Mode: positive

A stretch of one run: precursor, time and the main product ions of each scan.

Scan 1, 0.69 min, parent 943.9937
| m/z | rel. int. |
|---|---|
| 943.987 | 999 |
| 919.689 | 73 |
| 908.166 | 102 |
| 722.819 | 69 |
| 668.925 | 87 |
| 529.380 | 153 |
| 488.960 | 105 |
| 437.063 | 98 |
| 423.918 | 116 |
| 415.026 | 94 |
| 320.062 | 84 |
| 298.714 | 73 |
| 274.066 | 69 |
| 223.160 | 76 |

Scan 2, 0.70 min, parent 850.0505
| m/z | rel. int. |
|---|---|
| 850.040 | 90 |
| 809.037 | 103 |
| 808.999 | 145 |
| 808.002 | 999 |
| 693.985 | 72 |
| 563.986 | 52 |
| 422.850 | 54 |
| 274.985 | 49 |
| 246.918 | 67 |
| 235.972 | 54 |
| 215.039 | 49 |
| 210.917 | 52 |
| 183.944 | 46 |
| 153.012 | 67 |

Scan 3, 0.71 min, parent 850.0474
| m/z | rel. int. |
|---|---|
| 808.008 | 999 |
| 715.000 | 115 |
| 695.995 | 97 |
| 693.979 | 97 |
| 635.984 | 136 |
| 618.444 | 143 |
| 595.900 | 97 |
| 563.944 | 100 |
| 545.965 | 104 |
| 441.978 | 104 |
| 304.871 | 97 |
| 245.938 | 376 |
| 227.919 | 104 |
| 212.916 | 100 |

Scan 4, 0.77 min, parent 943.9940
| m/z | rel. int. |
|---|---|
| 943.991 | 999 |
| 855.537 | 118 |
| 766.857 | 66 |
| 706.307 | 70 |
| 705.003 | 95 |
| 693.083 | 103 |
| 539.946 | 88 |
| 532.852 | 92 |
| 528.780 | 73 |
| 433.104 | 81 |
| 429.103 | 99 |
| 352.136 | 99 |
| 278.928 | 95 |
| 242.947 | 99 |

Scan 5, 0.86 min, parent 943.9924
| m/z | rel. int. |
|---|---|
| 943.994 | 999 |
| 795.771 | 60 |
| 783.739 | 63 |
| 753.003 | 66 |
| 656.588 | 82 |
| 545.922 | 63 |
| 507.993 | 63 |
| 486.248 | 126 |
| 466.525 | 79 |
| 447.136 | 76 |
| 444.373 | 114 |
| 438.916 | 98 |
| 276.012 | 66 |
| 83.024 | 92 |

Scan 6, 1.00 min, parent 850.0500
| m/z | rel. int. |
|---|---|
| 809.014 | 214 |
| 808.000 | 999 |
| 675.968 | 199 |
| 591.003 | 91 |
| 586.966 | 69 |
| 543.962 | 126 |
| 363.437 | 76 |
| 344.813 | 113 |
| 299.931 | 101 |
| 245.940 | 139 |
| 209.949 | 85 |
| 192.005 | 79 |
| 185.928 | 95 |
| 155.981 | 107 |

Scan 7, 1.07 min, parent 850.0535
| m/z | rel. int. |
|---|---|
| 850.055 | 145 |
| 808.999 | 250 |
| 808.004 | 999 |
| 694.001 | 58 |
| 675.977 | 115 |
| 611.942 | 57 |
| 563.959 | 53 |
| 451.954 | 66 |
| 246.922 | 112 |
| 245.938 | 145 |
| 232.909 | 62 |
| 210.933 | 76 |
| 182.973 | 51 |
| 170.006 | 50 |

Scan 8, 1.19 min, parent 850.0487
| m/z | rel. int. |
|---|---|
| 850.045 | 217 |
| 809.001 | 88 |
| 807.995 | 999 |
| 675.961 | 67 |
| 543.959 | 62 |
| 523.962 | 69 |
| 470.954 | 66 |
| 340.928 | 64 |
| 248.914 | 77 |
| 243.940 | 107 |
| 208.922 | 67 |
| 175.987 | 58 |
| 139.989 | 56 |
| 125.033 | 66 |

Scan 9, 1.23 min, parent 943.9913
| m/z | rel. int. |
|---|---|
| 943.989 | 999 |
| 940.992 | 61 |
| 792.056 | 64 |
| 757.992 | 61 |
| 742.370 | 86 |
| 670.406 | 64 |
| 620.385 | 61 |
| 547.998 | 74 |
| 544.739 | 58 |
| 506.829 | 74 |
| 388.828 | 83 |
| 372.911 | 80 |
| 239.114 | 64 |
| 136.068 | 86 |

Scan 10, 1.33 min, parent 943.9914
| m/z | rel. int. |
|---|---|
| 943.988 | 999 |
| 941.484 | 49 |
| 806.745 | 56 |
| 797.750 | 47 |
| 686.638 | 60 |
| 660.743 | 41 |
| 594.149 | 43 |
| 590.151 | 54 |
| 510.817 | 47 |
| 507.499 | 138 |
| 446.752 | 47 |
| 373.416 | 47 |
| 298.918 | 64 |
| 265.143 | 54 |

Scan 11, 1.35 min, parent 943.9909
| m/z | rel. int. |
|---|---|
| 943.993 | 999 |
| 940.971 | 116 |
| 915.774 | 78 |
| 746.599 | 78 |
| 672.868 | 74 |
| 629.719 | 78 |
| 542.709 | 91 |
| 487.992 | 140 |
| 422.956 | 87 |
| 396.835 | 99 |
| 339.986 | 99 |
| 330.130 | 70 |
| 321.929 | 153 |
| 82.942 | 91 |

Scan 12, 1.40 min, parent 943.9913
| m/z | rel. int. |
|---|---|
| 943.994 | 999 |
| 941.475 | 108 |
| 930.948 | 77 |
| 817.716 | 126 |
| 807.316 | 126 |
| 728.501 | 99 |
| 677.972 | 81 |
| 673.017 | 90 |
| 580.215 | 81 |
| 579.189 | 90 |
| 575.902 | 103 |
| 450.080 | 158 |
| 440.026 | 122 |
| 129.054 | 140 |

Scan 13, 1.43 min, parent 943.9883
| m/z | rel. int. |
|---|---|
| 943.994 | 999 |
| 812.828 | 40 |
| 783.201 | 44 |
| 763.720 | 42 |
| 599.859 | 73 |
| 577.818 | 90 |
| 570.611 | 51 |
| 546.665 | 37 |
| 518.865 | 48 |
| 509.743 | 75 |
| 508.913 | 44 |
| 330.996 | 37 |
| 276.065 | 59 |
| 183.099 | 51 |

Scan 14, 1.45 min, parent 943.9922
| m/z | rel. int. |
|---|---|
| 943.988 | 999 |
| 774.839 | 104 |
| 743.845 | 82 |
| 730.667 | 108 |
| 614.820 | 52 |
| 543.864 | 78 |
| 470.953 | 91 |
| 470.926 | 82 |
| 453.949 | 87 |
| 443.813 | 91 |
| 425.518 | 95 |
| 336.706 | 104 |
| 324.999 | 104 |
| 308.948 | 95 |

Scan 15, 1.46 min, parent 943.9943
| m/z | rel. int. |
|---|---|
| 943.994 | 999 |
| 830.739 | 66 |
| 731.883 | 104 |
| 657.969 | 66 |
| 651.294 | 80 |
| 649.433 | 133 |
| 642.869 | 147 |
| 618.188 | 76 |
| 582.076 | 76 |
| 473.866 | 90 |
| 440.054 | 114 |
| 355.066 | 71 |
| 297.029 | 133 |
| 255.812 | 85 |

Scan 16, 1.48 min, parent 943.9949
| m/z | rel. int. |
|---|---|
| 943.991 | 999 |
| 941.492 | 67 |
| 941.444 | 51 |
| 837.707 | 38 |
| 745.990 | 64 |
| 708.640 | 38 |
| 628.716 | 48 |
| 588.047 | 54 |
| 581.250 | 58 |
| 555.922 | 61 |
| 531.241 | 90 |
| 442.688 | 51 |
| 413.900 | 74 |
| 182.013 | 102 |

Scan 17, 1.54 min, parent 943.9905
| m/z | rel. int. |
|---|---|
| 943.988 | 999 |
| 760.101 | 76 |
| 759.881 | 76 |
| 598.418 | 121 |
| 499.962 | 85 |
| 495.894 | 103 |
| 489.089 | 67 |
| 434.743 | 112 |
| 429.472 | 90 |
| 363.089 | 67 |
| 350.902 | 67 |
| 342.001 | 90 |
| 303.889 | 72 |
| 229.918 | 152 |

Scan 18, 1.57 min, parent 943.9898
| m/z | rel. int. |
|---|---|
| 943.993 | 999 |
| 885.956 | 46 |
| 805.981 | 46 |
| 789.994 | 48 |
| 767.193 | 48 |
| 747.855 | 51 |
| 741.891 | 106 |
| 718.495 | 60 |
| 667.768 | 46 |
| 644.591 | 51 |
| 625.140 | 81 |
| 530.075 | 48 |
| 487.912 | 46 |
| 339.020 | 55 |

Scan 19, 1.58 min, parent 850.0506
| m/z | rel. int. |
|---|---|
| 850.043 | 124 |
| 809.022 | 169 |
| 808.006 | 999 |
| 807.948 | 198 |
| 655.992 | 95 |
| 635.965 | 106 |
| 563.976 | 124 |
| 359.949 | 201 |
| 348.975 | 106 |
| 319.961 | 131 |
| 299.929 | 120 |
| 245.937 | 198 |
| 225.932 | 131 |
| 185.953 | 117 |

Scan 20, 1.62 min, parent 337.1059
| m/z | rel. int. |
|---|---|
| 337.106 | 999 |
| 335.144 | 75 |
| 251.133 | 64 |
| 238.116 | 146 |
| 229.017 | 71 |
| 221.119 | 100 |
| 204.149 | 82 |
| 201.017 | 86 |
| 167.070 | 82 |
| 154.044 | 103 |
| 149.971 | 82 |
| 132.066 | 78 |
| 124.073 | 93 |
| 104.068 | 93 |

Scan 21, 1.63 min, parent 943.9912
| m/z | rel. int. |
|---|---|
| 943.995 | 999 |
| 926.051 | 46 |
| 903.537 | 44 |
| 840.776 | 44 |
| 752.655 | 61 |
| 739.969 | 44 |
| 734.742 | 90 |
| 548.995 | 59 |
| 507.494 | 54 |
| 478.038 | 85 |
| 402.928 | 41 |
| 313.037 | 56 |
| 251.961 | 54 |
| 208.909 | 44 |

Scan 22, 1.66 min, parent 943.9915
| m/z | rel. int. |
|---|---|
| 943.993 | 999 |
| 786.830 | 45 |
| 780.787 | 45 |
| 767.983 | 45 |
| 706.610 | 45 |
| 688.945 | 70 |
| 599.087 | 45 |
| 553.733 | 45 |
| 486.885 | 53 |
| 456.010 | 43 |
| 423.483 | 81 |
| 366.132 | 50 |
| 321.902 | 45 |
| 219.069 | 60 |

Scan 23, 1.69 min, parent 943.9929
| m/z | rel. int. |
|---|---|
| 943.994 | 999 |
| 737.873 | 94 |
| 682.956 | 94 |
| 577.980 | 134 |
| 566.126 | 99 |
| 527.838 | 79 |
| 468.851 | 84 |
| 467.005 | 64 |
| 466.012 | 94 |
| 415.134 | 79 |
| 384.969 | 69 |
| 248.919 | 94 |
| 157.042 | 153 |

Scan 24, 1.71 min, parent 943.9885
| m/z | rel. int. |
|---|---|
| 943.982 | 999 |
| 789.968 | 82 |
| 591.835 | 75 |
| 537.296 | 65 |
| 503.956 | 75 |
| 446.821 | 106 |
| 428.988 | 65 |
| 405.872 | 99 |
| 376.871 | 89 |
| 356.858 | 65 |
| 330.899 | 89 |
| 296.893 | 102 |
| 229.035 | 61 |
| 173.079 | 78 |

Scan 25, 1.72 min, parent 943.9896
| m/z | rel. int. |
|---|---|
| 943.995 | 999 |
| 930.918 | 36 |
| 884.572 | 57 |
| 834.859 | 48 |
| 803.834 | 48 |
| 749.222 | 33 |
| 725.759 | 36 |
| 721.711 | 57 |
| 706.849 | 42 |
| 524.641 | 45 |
| 464.731 | 120 |
| 331.212 | 81 |
| 272.808 | 57 |

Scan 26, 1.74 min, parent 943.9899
| m/z | rel. int. |
|---|---|
| 943.992 | 999 |
| 902.000 | 89 |
| 901.003 | 42 |
| 869.451 | 54 |
| 766.535 | 42 |
| 723.190 | 51 |
| 658.970 | 66 |
| 652.774 | 69 |
| 643.546 | 51 |
| 546.732 | 69 |
| 469.026 | 83 |
| 212.073 | 54 |
| 185.953 | 92 |
| 185.119 | 45 |

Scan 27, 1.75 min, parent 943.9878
| m/z | rel. int. |
|---|---|
| 943.990 | 999 |
| 930.734 | 53 |
| 862.650 | 88 |
| 804.684 | 114 |
| 786.758 | 53 |
| 727.906 | 83 |
| 574.931 | 96 |
| 568.843 | 70 |
| 472.943 | 158 |
| 449.808 | 110 |
| 442.170 | 66 |
| 256.084 | 175 |
| 238.835 | 123 |

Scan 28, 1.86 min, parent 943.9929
| m/z | rel. int. |
|---|---|
| 943.993 | 999 |
| 868.683 | 74 |
| 823.509 | 70 |
| 759.699 | 78 |
| 729.571 | 82 |
| 596.681 | 97 |
| 530.075 | 101 |
| 494.562 | 66 |
| 465.872 | 70 |
| 435.031 | 113 |
| 325.206 | 82 |
| 321.930 | 89 |
| 214.961 | 113 |
| 214.897 | 109 |

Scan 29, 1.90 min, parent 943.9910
| m/z | rel. int. |
|---|---|
| 943.999 | 999 |
| 866.855 | 83 |
| 660.978 | 87 |
| 643.722 | 125 |
| 565.965 | 104 |
| 562.796 | 71 |
| 541.730 | 79 |
| 456.736 | 87 |
| 419.394 | 87 |
| 380.305 | 100 |
| 358.293 | 96 |
| 340.921 | 67 |
| 186.964 | 96 |
| 80.946 | 112 |

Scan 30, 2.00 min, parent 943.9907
| m/z | rel. int. |
|---|---|
| 943.983 | 999 |
| 826.611 | 110 |
| 789.900 | 123 |
| 768.309 | 63 |
| 659.007 | 66 |
| 624.034 | 76 |
| 556.261 | 110 |
| 473.567 | 70 |
| 472.881 | 76 |
| 445.470 | 123 |
| 342.936 | 73 |
| 336.970 | 76 |
| 200.938 | 66 |
| 156.902 | 73 |

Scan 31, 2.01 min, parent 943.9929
| m/z | rel. int. |
|---|---|
| 943.997 | 999 |
| 939.945 | 67 |
| 717.772 | 100 |
| 706.532 | 105 |
| 691.656 | 71 |
| 678.964 | 86 |
| 602.742 | 90 |
| 537.220 | 76 |
| 505.956 | 143 |
| 492.020 | 86 |
| 491.086 | 100 |
| 462.083 | 86 |
| 192.881 | 67 |
| 149.021 | 90 |

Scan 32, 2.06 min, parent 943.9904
| m/z | rel. int. |
|---|---|
| 943.998 | 999 |
| 759.868 | 60 |
| 716.991 | 67 |
| 643.809 | 57 |
| 628.995 | 63 |
| 580.154 | 70 |
| 572.114 | 60 |
| 425.974 | 53 |
| 319.028 | 67 |
| 268.770 | 63 |
| 247.937 | 87 |
| 244.976 | 74 |
| 226.936 | 87 |
| 206.984 | 67 |

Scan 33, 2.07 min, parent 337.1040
| m/z | rel. int. |
|---|---|
| 335.088 | 512 |
| 318.154 | 691 |
| 307.133 | 435 |
| 277.102 | 487 |
| 276.995 | 999 |
| 276.080 | 410 |
| 275.093 | 461 |
| 270.972 | 691 |
| 258.124 | 512 |
| 247.098 | 384 |
| 235.007 | 384 |
| 230.869 | 487 |
| 179.020 | 640 |
| 110.054 | 512 |

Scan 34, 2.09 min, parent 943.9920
| m/z | rel. int. |
|---|---|
| 943.987 | 999 |
| 941.511 | 107 |
| 698.995 | 68 |
| 678.990 | 100 |
| 672.374 | 68 |
| 663.941 | 93 |
| 663.333 | 82 |
| 657.910 | 86 |
| 642.413 | 96 |
| 556.672 | 75 |
| 468.822 | 100 |
| 321.975 | 89 |
| 248.969 | 64 |
| 243.813 | 78 |

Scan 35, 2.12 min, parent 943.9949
| m/z | rel. int. |
|---|---|
| 943.986 | 999 |
| 941.480 | 117 |
| 845.168 | 93 |
| 756.780 | 93 |
| 748.151 | 97 |
| 716.606 | 93 |
| 668.003 | 82 |
| 648.670 | 82 |
| 644.842 | 89 |
| 518.894 | 140 |
| 465.789 | 86 |
| 272.078 | 74 |
| 266.925 | 93 |
| 80.945 | 101 |

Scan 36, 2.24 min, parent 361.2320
| m/z | rel. int. |
|---|---|
| 361.233 | 573 |
| 342.139 | 58 |
| 275.038 | 45 |
| 246.156 | 44 |
| 231.183 | 186 |
| 230.176 | 999 |
| 225.129 | 44 |
| 215.122 | 47 |
| 186.159 | 66 |
| 161.072 | 52 |
| 152.147 | 56 |
| 136.113 | 44 |
| 135.045 | 50 |
| 118.087 | 42 |

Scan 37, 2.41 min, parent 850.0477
| m/z | rel. int. |
|---|---|
| 809.017 | 118 |
| 808.007 | 999 |
| 741.862 | 112 |
| 546.146 | 88 |
| 543.949 | 109 |
| 445.470 | 100 |
| 431.948 | 100 |
| 359.947 | 106 |
| 293.993 | 159 |
| 245.939 | 147 |
| 212.920 | 162 |
| 196.048 | 91 |
| 183.950 | 118 |
| 177.092 | 94 |

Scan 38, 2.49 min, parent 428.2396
| m/z | rel. int. |
|---|---|
| 428.243 | 999 |
| 426.195 | 138 |
| 425.676 | 134 |
| 411.211 | 183 |
| 408.129 | 176 |
| 286.133 | 148 |
| 285.146 | 389 |
| 192.098 | 131 |
| 182.078 | 358 |
| 164.073 | 145 |
| 163.086 | 276 |
| 136.082 | 179 |
| 136.054 | 169 |
| 122.079 | 407 |

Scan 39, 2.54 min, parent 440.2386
| m/z | rel. int. |
|---|---|
| 438.211 | 168 |
| 313.148 | 159 |
| 285.146 | 999 |
| 245.117 | 150 |
| 199.111 | 141 |
| 194.085 | 243 |
| 182.082 | 141 |
| 181.098 | 283 |
| 166.087 | 447 |
| 163.085 | 323 |
| 148.074 | 239 |
| 136.075 | 137 |
| 126.093 | 146 |
| 122.081 | 349 |

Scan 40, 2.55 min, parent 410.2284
| m/z | rel. int. |
|---|---|
| 410.230 | 999 |
| 307.202 | 89 |
| 305.178 | 85 |
| 288.149 | 89 |
| 261.156 | 126 |
| 215.117 | 116 |
| 213.107 | 92 |
| 211.111 | 89 |
| 206.069 | 85 |
| 185.113 | 74 |
| 169.087 | 81 |
| 150.055 | 94 |
| 110.071 | 94 |
| 104.068 | 129 |

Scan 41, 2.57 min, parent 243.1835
| m/z | rel. int. |
|---|---|
| 243.182 | 387 |
| 211.081 | 44 |
| 204.074 | 47 |
| 184.168 | 62 |
| 183.087 | 62 |
| 181.077 | 80 |
| 175.027 | 118 |
| 123.120 | 95 |
| 116.981 | 68 |
| 103.918 | 77 |
| 102.092 | 999 |
| 99.045 | 71 |
| 81.068 | 245 |
| 79.048 | 74 |

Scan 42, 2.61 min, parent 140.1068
| m/z | rel. int. |
|---|---|
| 140.105 | 999 |
| 136.991 | 59 |
| 130.015 | 73 |
| 126.039 | 120 |
| 125.100 | 64 |
| 124.969 | 59 |
| 123.084 | 87 |
| 122.093 | 70 |
| 112.074 | 50 |
| 111.069 | 118 |
| 98.969 | 70 |
| 95.090 | 143 |
| 81.069 | 87 |

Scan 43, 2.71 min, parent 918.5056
| m/z | rel. int. |
|---|---|
| 918.506 | 434 |
| 789.989 | 702 |
| 677.977 | 409 |
| 565.964 | 248 |
| 321.930 | 443 |
| 319.932 | 184 |
| 299.929 | 205 |
| 250.913 | 212 |
| 247.933 | 999 |
| 246.919 | 199 |
| 245.938 | 487 |
| 229.923 | 363 |
| 227.925 | 190 |
| 212.914 | 165 |

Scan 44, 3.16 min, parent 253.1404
| m/z | rel. int. |
|---|---|
| 253.142 | 999 |
| 251.151 | 103 |
| 247.119 | 103 |
| 242.162 | 110 |
| 232.099 | 86 |
| 230.025 | 121 |
| 223.830 | 131 |
| 195.106 | 86 |
| 192.956 | 110 |
| 178.023 | 131 |
| 123.081 | 83 |
| 115.070 | 100 |
| 102.091 | 93 |
| 98.025 | 155 |

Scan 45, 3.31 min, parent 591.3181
| m/z | rel. int. |
|---|---|
| 591.317 | 713 |
| 589.316 | 276 |
| 467.239 | 220 |
| 466.229 | 601 |
| 464.226 | 158 |
| 407.210 | 148 |
| 346.197 | 174 |
| 333.186 | 463 |
| 332.181 | 141 |
| 318.162 | 158 |
| 300.143 | 164 |
| 299.139 | 999 |
| 256.122 | 161 |
| 197.106 | 155 |

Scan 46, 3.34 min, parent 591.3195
| m/z | rel. int. |
|---|---|
| 589.304 | 343 |
| 467.233 | 462 |
| 466.233 | 969 |
| 406.203 | 239 |
| 349.215 | 214 |
| 333.186 | 363 |
| 332.182 | 204 |
| 318.153 | 358 |
| 301.150 | 303 |
| 299.135 | 999 |
| 212.131 | 214 |
| 211.123 | 249 |
| 197.106 | 249 |
| 172.118 | 283 |

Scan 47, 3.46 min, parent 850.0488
| m/z | rel. int. |
|---|---|
| 850.050 | 152 |
| 808.998 | 235 |
| 807.998 | 999 |
| 693.985 | 69 |
| 676.983 | 73 |
| 675.979 | 119 |
| 543.964 | 65 |
| 311.128 | 60 |
| 307.973 | 56 |
| 264.935 | 57 |
| 246.928 | 86 |
| 245.933 | 116 |
| 230.003 | 59 |
| 212.916 | 99 |

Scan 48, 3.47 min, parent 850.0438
| m/z | rel. int. |
|---|---|
| 850.052 | 58 |
| 810.008 | 68 |
| 809.011 | 188 |
| 808.002 | 999 |
| 675.982 | 111 |
| 312.132 | 58 |
| 246.918 | 79 |
| 243.938 | 62 |
| 234.965 | 42 |

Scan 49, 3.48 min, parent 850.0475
| m/z | rel. int. |
|---|---|
| 850.055 | 112 |
| 810.009 | 54 |
| 809.011 | 90 |
| 808.002 | 999 |
| 693.995 | 48 |
| 675.984 | 162 |
| 655.972 | 60 |
| 245.935 | 60 |

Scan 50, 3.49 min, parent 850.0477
| m/z | rel. int. |
|---|---|
| 808.999 | 118 |
| 807.999 | 999 |
| 675.972 | 134 |
| 565.961 | 68 |
| 563.963 | 103 |
| 431.964 | 73 |
| 329.128 | 66 |
| 311.128 | 123 |
| 246.920 | 111 |
| 245.936 | 398 |
| 243.936 | 89 |
| 232.921 | 74 |
| 185.952 | 70 |
| 153.004 | 73 |

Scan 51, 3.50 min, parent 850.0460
| m/z | rel. int. |
|---|---|
| 850.044 | 85 |
| 808.999 | 221 |
| 807.998 | 999 |
| 694.029 | 60 |
| 675.979 | 128 |
| 583.974 | 83 |
| 563.977 | 130 |
| 317.940 | 90 |
| 246.924 | 61 |
| 245.942 | 65 |
| 232.919 | 67 |
| 227.927 | 57 |
| 175.991 | 82 |
| 167.940 | 80 |

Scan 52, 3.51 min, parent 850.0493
| m/z | rel. int. |
|---|---|
| 809.000 | 275 |
| 808.001 | 999 |
| 694.009 | 92 |
| 676.031 | 83 |
| 675.976 | 131 |
| 412.150 | 55 |
| 313.102 | 60 |
| 311.137 | 114 |
| 246.921 | 58 |
| 245.937 | 143 |
| 243.935 | 147 |
| 212.917 | 75 |
| 185.950 | 53 |
| 182.967 | 56 |

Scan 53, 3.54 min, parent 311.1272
| m/z | rel. int. |
|---|---|
| 311.128 | 999 |
| 291.142 | 70 |
| 277.178 | 56 |
| 275.174 | 56 |
| 269.281 | 53 |
| 249.086 | 61 |
| 147.119 | 63 |
| 142.937 | 150 |
| 138.095 | 92 |
| 137.096 | 49 |
| 125.095 | 56 |
| 124.113 | 61 |
| 119.052 | 56 |
| 95.049 | 58 |

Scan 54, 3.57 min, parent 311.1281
| m/z | rel. int. |
|---|---|
| 311.126 | 999 |
| 297.045 | 47 |
| 295.223 | 75 |
| 293.188 | 54 |
| 277.211 | 73 |
| 277.161 | 48 |
| 275.199 | 88 |
| 274.091 | 73 |
| 203.066 | 48 |
| 183.962 | 48 |
| 177.162 | 47 |
| 175.024 | 45 |
| 142.939 | 140 |
| 130.084 | 50 |

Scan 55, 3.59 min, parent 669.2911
| m/z | rel. int. |
|---|---|
| 403.135 | 424 |
| 401.136 | 205 |
| 399.135 | 323 |
| 398.131 | 972 |
| 380.116 | 703 |
| 375.109 | 222 |
| 362.108 | 252 |
| 357.105 | 230 |
| 300.159 | 170 |
| 229.942 | 843 |
| 211.928 | 999 |
| 193.922 | 150 |
| 140.069 | 164 |
| 113.964 | 405 |

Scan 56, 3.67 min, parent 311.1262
| m/z | rel. int. |
|---|---|
| 311.127 | 999 |
| 293.212 | 163 |
| 277.215 | 122 |
| 253.100 | 74 |
| 252.199 | 101 |
| 237.120 | 104 |
| 209.124 | 92 |
| 193.130 | 104 |
| 193.100 | 80 |
| 175.115 | 95 |
| 155.112 | 89 |
| 142.937 | 216 |
| 109.101 | 74 |
| 95.088 | 83 |

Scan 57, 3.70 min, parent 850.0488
| m/z | rel. int. |
|---|---|
| 850.054 | 70 |
| 809.009 | 201 |
| 807.998 | 999 |
| 317.943 | 46 |
| 246.920 | 43 |
| 245.937 | 101 |
| 243.944 | 46 |

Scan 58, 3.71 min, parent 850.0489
| m/z | rel. int. |
|---|---|
| 850.044 | 87 |
| 809.013 | 140 |
| 808.005 | 999 |
| 766.577 | 129 |
| 675.988 | 84 |
| 635.060 | 54 |
| 563.970 | 68 |
| 332.221 | 66 |
| 311.132 | 58 |
| 290.267 | 125 |
| 247.930 | 87 |
| 246.928 | 106 |
| 245.934 | 157 |
| 227.948 | 52 |

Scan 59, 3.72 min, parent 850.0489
| m/z | rel. int. |
|---|---|
| 850.044 | 51 |
| 808.994 | 189 |
| 808.003 | 999 |
| 694.014 | 56 |
| 675.993 | 88 |
| 543.967 | 62 |
| 320.915 | 53 |
| 312.248 | 94 |
| 311.125 | 68 |
| 291.273 | 105 |
| 290.270 | 313 |
| 246.920 | 92 |
| 245.938 | 144 |
| 198.214 | 85 |

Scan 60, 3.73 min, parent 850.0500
| m/z | rel. int. |
|---|---|
| 809.004 | 177 |
| 808.001 | 999 |
| 675.977 | 146 |
| 563.958 | 72 |
| 430.195 | 76 |
| 319.928 | 95 |
| 291.275 | 95 |
| 290.266 | 123 |
| 248.915 | 88 |
| 246.920 | 105 |
| 245.928 | 97 |
| 243.947 | 82 |
| 232.923 | 66 |
| 227.923 | 59 |

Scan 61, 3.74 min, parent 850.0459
| m/z | rel. int. |
|---|---|
| 809.004 | 211 |
| 808.003 | 999 |
| 675.986 | 107 |
| 675.937 | 51 |
| 563.972 | 45 |
| 543.959 | 71 |
| 314.129 | 53 |
| 311.132 | 95 |
| 246.922 | 56 |
| 245.938 | 176 |
| 235.972 | 54 |
| 212.907 | 88 |
| 188.956 | 45 |
| 184.084 | 51 |

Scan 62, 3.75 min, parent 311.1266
| m/z | rel. int. |
|---|---|
| 311.128 | 999 |
| 240.173 | 82 |
| 205.088 | 79 |
| 193.949 | 69 |
| 179.033 | 65 |
| 177.160 | 88 |
| 173.128 | 65 |
| 163.035 | 72 |
| 160.946 | 85 |
| 148.065 | 65 |
| 142.937 | 367 |
| 135.115 | 92 |
| 123.119 | 141 |
| 97.064 | 75 |

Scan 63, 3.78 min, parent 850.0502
| m/z | rel. int. |
|---|---|
| 809.014 | 147 |
| 808.001 | 999 |
| 693.999 | 52 |
| 675.982 | 163 |
| 409.943 | 69 |
| 319.932 | 75 |
| 313.124 | 52 |
| 247.929 | 64 |
| 246.920 | 131 |
| 245.938 | 56 |
| 243.944 | 116 |
| 236.957 | 77 |
| 185.945 | 64 |
| 175.988 | 83 |

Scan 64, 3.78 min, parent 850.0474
| m/z | rel. int. |
|---|---|
| 850.052 | 118 |
| 809.001 | 223 |
| 807.999 | 999 |
| 675.979 | 85 |
| 545.741 | 82 |
| 312.134 | 70 |
| 311.128 | 80 |
| 247.929 | 69 |
| 246.923 | 100 |
| 245.939 | 150 |
| 185.950 | 46 |

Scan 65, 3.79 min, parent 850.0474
| m/z | rel. int. |
|---|---|
| 850.058 | 48 |
| 809.001 | 174 |
| 808.003 | 999 |
| 675.983 | 60 |
| 339.937 | 52 |
| 316.234 | 60 |
| 312.134 | 49 |
| 311.125 | 127 |
| 246.926 | 55 |
| 245.937 | 74 |

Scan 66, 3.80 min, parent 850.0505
| m/z | rel. int. |
|---|---|
| 850.041 | 93 |
| 808.998 | 226 |
| 808.002 | 999 |
| 675.973 | 215 |
| 656.013 | 94 |
| 655.952 | 71 |
| 451.955 | 57 |
| 319.933 | 68 |
| 311.161 | 68 |
| 311.128 | 75 |
| 250.911 | 68 |
| 247.932 | 61 |
| 245.933 | 91 |
| 243.941 | 148 |

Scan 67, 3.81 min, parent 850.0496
| m/z | rel. int. |
|---|---|
| 850.043 | 65 |
| 808.999 | 309 |
| 808.005 | 999 |
| 675.982 | 84 |
| 523.953 | 71 |
| 471.966 | 65 |
| 339.954 | 68 |
| 319.925 | 87 |
| 289.945 | 86 |
| 248.918 | 65 |
| 246.923 | 78 |
| 245.936 | 176 |
| 244.921 | 78 |
| 243.941 | 65 |

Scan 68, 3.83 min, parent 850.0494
| m/z | rel. int. |
|---|---|
| 810.012 | 85 |
| 808.990 | 150 |
| 807.999 | 999 |
| 676.988 | 62 |
| 675.986 | 102 |
| 543.948 | 76 |
| 320.924 | 62 |
| 266.913 | 73 |
| 248.914 | 81 |
| 245.940 | 240 |
| 238.956 | 118 |
| 227.925 | 68 |
| 183.951 | 60 |
| 155.015 | 60 |

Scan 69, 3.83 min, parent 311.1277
| m/z | rel. int. |
|---|---|
| 311.125 | 999 |
| 275.186 | 82 |
| 271.156 | 119 |
| 263.200 | 78 |
| 235.151 | 71 |
| 234.158 | 123 |
| 215.042 | 86 |
| 193.013 | 108 |
| 151.111 | 97 |
| 142.936 | 145 |
| 125.097 | 97 |
| 101.063 | 93 |
| 91.051 | 119 |
| 79.054 | 86 |

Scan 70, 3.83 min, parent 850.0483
| m/z | rel. int. |
|---|---|
| 850.046 | 99 |
| 809.011 | 157 |
| 807.998 | 999 |
| 675.979 | 113 |
| 655.962 | 74 |
| 543.972 | 72 |
| 451.951 | 121 |
| 431.947 | 113 |
| 319.936 | 68 |
| 299.930 | 86 |
| 247.929 | 83 |
| 245.933 | 75 |
| 243.940 | 130 |
| 185.950 | 87 |

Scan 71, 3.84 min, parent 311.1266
| m/z | rel. int. |
|---|---|
| 311.128 | 999 |
| 276.209 | 56 |
| 275.206 | 79 |
| 253.103 | 70 |
| 195.104 | 73 |
| 180.039 | 62 |
| 179.110 | 81 |
| 177.124 | 67 |
| 149.095 | 53 |
| 142.934 | 177 |
| 138.025 | 70 |
| 123.077 | 146 |
| 109.065 | 87 |
| 98.073 | 73 |

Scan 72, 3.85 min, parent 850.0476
| m/z | rel. int. |
|---|---|
| 810.009 | 100 |
| 808.983 | 121 |
| 808.002 | 999 |
| 675.987 | 101 |
| 543.960 | 57 |
| 431.947 | 78 |
| 297.939 | 60 |
| 247.930 | 66 |
| 246.922 | 124 |
| 245.937 | 196 |
| 243.941 | 74 |
| 234.962 | 80 |
| 203.958 | 59 |
| 168.080 | 68 |

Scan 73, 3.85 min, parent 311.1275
| m/z | rel. int. |
|---|---|
| 311.129 | 999 |
| 294.206 | 117 |
| 293.216 | 78 |
| 275.193 | 70 |
| 274.134 | 113 |
| 274.095 | 93 |
| 247.246 | 109 |
| 209.117 | 82 |
| 151.147 | 124 |
| 142.940 | 163 |
| 125.092 | 148 |
| 119.089 | 82 |
| 109.062 | 105 |
| 101.024 | 101 |

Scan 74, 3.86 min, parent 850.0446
| m/z | rel. int. |
|---|---|
| 850.042 | 84 |
| 809.006 | 155 |
| 807.999 | 999 |
| 676.988 | 48 |
| 675.978 | 156 |
| 655.981 | 80 |
| 563.973 | 56 |
| 501.007 | 46 |
| 389.945 | 46 |
| 254.970 | 51 |
| 248.915 | 98 |
| 246.917 | 79 |
| 245.930 | 72 |
| 243.946 | 66 |

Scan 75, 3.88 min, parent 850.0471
| m/z | rel. int. |
|---|---|
| 850.046 | 55 |
| 810.006 | 82 |
| 809.003 | 167 |
| 808.003 | 999 |
| 675.981 | 126 |
| 583.981 | 55 |
| 359.945 | 62 |
| 320.917 | 58 |
| 247.935 | 72 |
| 246.923 | 75 |
| 245.937 | 123 |
| 228.914 | 118 |
| 227.928 | 89 |
| 152.018 | 52 |

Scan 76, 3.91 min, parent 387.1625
| m/z | rel. int. |
|---|---|
| 377.149 | 81 |
| 371.274 | 91 |
| 365.146 | 73 |
| 359.143 | 370 |
| 341.132 | 999 |
| 331.130 | 81 |
| 309.249 | 85 |
| 241.145 | 75 |
| 208.948 | 79 |
| 190.953 | 81 |
| 154.930 | 112 |
| 145.095 | 122 |
| 136.923 | 75 |
| 81.069 | 87 |

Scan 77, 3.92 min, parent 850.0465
| m/z | rel. int. |
|---|---|
| 850.040 | 94 |
| 809.006 | 138 |
| 808.003 | 999 |
| 675.985 | 96 |
| 431.945 | 40 |
| 299.925 | 40 |
| 246.925 | 41 |
| 245.937 | 133 |
| 212.915 | 49 |

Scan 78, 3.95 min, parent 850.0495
| m/z | rel. int. |
|---|---|
| 808.998 | 280 |
| 808.000 | 999 |
| 697.012 | 68 |
| 675.986 | 133 |
| 656.006 | 63 |
| 543.966 | 129 |
| 451.945 | 101 |
| 411.940 | 67 |
| 313.124 | 71 |
| 246.929 | 102 |
| 245.938 | 168 |
| 245.917 | 70 |
| 227.925 | 74 |
| 175.985 | 67 |

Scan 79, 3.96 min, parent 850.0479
| m/z | rel. int. |
|---|---|
| 809.009 | 211 |
| 808.002 | 999 |
| 675.980 | 133 |
| 500.983 | 62 |
| 451.959 | 158 |
| 431.945 | 59 |
| 360.939 | 59 |
| 313.144 | 60 |
| 247.929 | 65 |
| 246.921 | 114 |
| 245.939 | 131 |
| 243.940 | 103 |
| 234.965 | 81 |
| 182.968 | 57 |

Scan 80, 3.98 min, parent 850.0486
| m/z | rel. int. |
|---|---|
| 850.046 | 71 |
| 809.011 | 199 |
| 808.002 | 999 |
| 675.988 | 251 |
| 583.967 | 60 |
| 563.967 | 150 |
| 543.954 | 76 |
| 523.953 | 79 |
| 449.962 | 79 |
| 311.131 | 166 |
| 266.925 | 93 |
| 248.917 | 79 |
| 245.935 | 188 |
| 167.960 | 65 |

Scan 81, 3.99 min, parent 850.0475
| m/z | rel. int. |
|---|---|
| 850.042 | 57 |
| 808.995 | 157 |
| 808.000 | 999 |
| 807.934 | 98 |
| 675.988 | 187 |
| 655.969 | 87 |
| 583.979 | 80 |
| 312.130 | 53 |
| 247.936 | 50 |
| 246.921 | 125 |
| 245.936 | 239 |
| 212.913 | 80 |
| 173.992 | 75 |
| 147.012 | 55 |

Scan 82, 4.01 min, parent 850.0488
| m/z | rel. int. |
|---|---|
| 850.054 | 84 |
| 808.999 | 124 |
| 807.994 | 999 |
| 676.979 | 63 |
| 675.982 | 158 |
| 563.966 | 85 |
| 543.951 | 59 |
| 471.961 | 55 |
| 359.946 | 66 |
| 314.138 | 50 |
| 246.922 | 147 |
| 245.938 | 148 |
| 243.938 | 127 |
| 183.955 | 50 |

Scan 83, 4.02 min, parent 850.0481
| m/z | rel. int. |
|---|---|
| 850.060 | 90 |
| 809.012 | 164 |
| 808.007 | 999 |
| 675.984 | 217 |
| 523.225 | 48 |
| 335.953 | 53 |
| 319.932 | 56 |
| 311.121 | 80 |
| 297.924 | 48 |
| 278.975 | 47 |
| 245.934 | 208 |
| 232.921 | 54 |
| 210.959 | 56 |
| 206.994 | 50 |

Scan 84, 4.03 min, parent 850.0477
| m/z | rel. int. |
|---|---|
| 850.037 | 41 |
| 809.006 | 204 |
| 808.000 | 999 |
| 675.973 | 78 |
| 543.971 | 41 |
| 451.945 | 45 |
| 367.741 | 54 |
| 313.133 | 43 |
| 311.130 | 82 |
| 248.914 | 41 |
| 247.934 | 56 |
| 246.921 | 93 |
| 245.937 | 133 |
| 183.992 | 40 |

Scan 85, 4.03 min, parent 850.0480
| m/z | rel. int. |
|---|---|
| 850.048 | 196 |
| 810.012 | 55 |
| 809.009 | 256 |
| 808.000 | 999 |
| 675.975 | 118 |
| 563.972 | 63 |
| 543.968 | 58 |
| 431.948 | 59 |
| 299.924 | 48 |
| 246.921 | 60 |
| 245.939 | 115 |
| 243.942 | 72 |
| 183.951 | 50 |

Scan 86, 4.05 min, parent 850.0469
| m/z | rel. int. |
|---|---|
| 809.000 | 218 |
| 807.998 | 999 |
| 635.966 | 67 |
| 563.972 | 91 |
| 312.132 | 51 |
| 311.124 | 62 |
| 299.917 | 55 |
| 288.007 | 53 |
| 266.926 | 53 |
| 248.920 | 50 |
| 247.936 | 51 |
| 246.921 | 162 |
| 245.934 | 202 |
| 212.913 | 102 |

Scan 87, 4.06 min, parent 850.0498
| m/z | rel. int. |
|---|---|
| 809.008 | 85 |
| 808.000 | 999 |
| 675.969 | 112 |
| 563.973 | 78 |
| 563.903 | 51 |
| 545.989 | 49 |
| 543.954 | 58 |
| 339.949 | 78 |
| 319.928 | 117 |
| 317.945 | 48 |
| 299.929 | 97 |
| 246.920 | 123 |
| 245.935 | 205 |
| 225.929 | 73 |

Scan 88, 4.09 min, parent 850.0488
| m/z | rel. int. |
|---|---|
| 850.061 | 117 |
| 809.998 | 58 |
| 809.001 | 174 |
| 808.129 | 87 |
| 807.999 | 999 |
| 675.967 | 144 |
| 583.972 | 120 |
| 563.969 | 73 |
| 431.956 | 77 |
| 410.968 | 55 |
| 317.935 | 65 |
| 247.931 | 112 |
| 245.938 | 148 |
| 228.910 | 71 |

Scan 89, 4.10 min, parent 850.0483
| m/z | rel. int. |
|---|---|
| 850.058 | 105 |
| 809.005 | 176 |
| 807.998 | 999 |
| 695.974 | 82 |
| 675.991 | 192 |
| 523.946 | 75 |
| 319.930 | 48 |
| 258.926 | 54 |
| 248.914 | 83 |
| 246.922 | 126 |
| 245.940 | 105 |
| 243.941 | 91 |
| 230.927 | 50 |
| 176.997 | 61 |

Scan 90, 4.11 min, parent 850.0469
| m/z | rel. int. |
|---|---|
| 809.056 | 69 |
| 808.998 | 225 |
| 808.000 | 999 |
| 695.987 | 56 |
| 675.983 | 170 |
| 563.967 | 86 |
| 543.963 | 77 |
| 359.941 | 53 |
| 319.940 | 58 |
| 299.927 | 105 |
| 246.921 | 52 |
| 241.946 | 44 |
| 229.917 | 61 |
| 175.991 | 63 |

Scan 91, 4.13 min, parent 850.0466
| m/z | rel. int. |
|---|---|
| 850.049 | 78 |
| 810.003 | 60 |
| 808.998 | 63 |
| 808.000 | 999 |
| 675.989 | 84 |
| 574.009 | 63 |
| 449.958 | 69 |
| 431.948 | 66 |
| 319.933 | 69 |
| 248.919 | 54 |
| 246.918 | 146 |
| 245.940 | 124 |
| 236.957 | 103 |
| 228.909 | 94 |
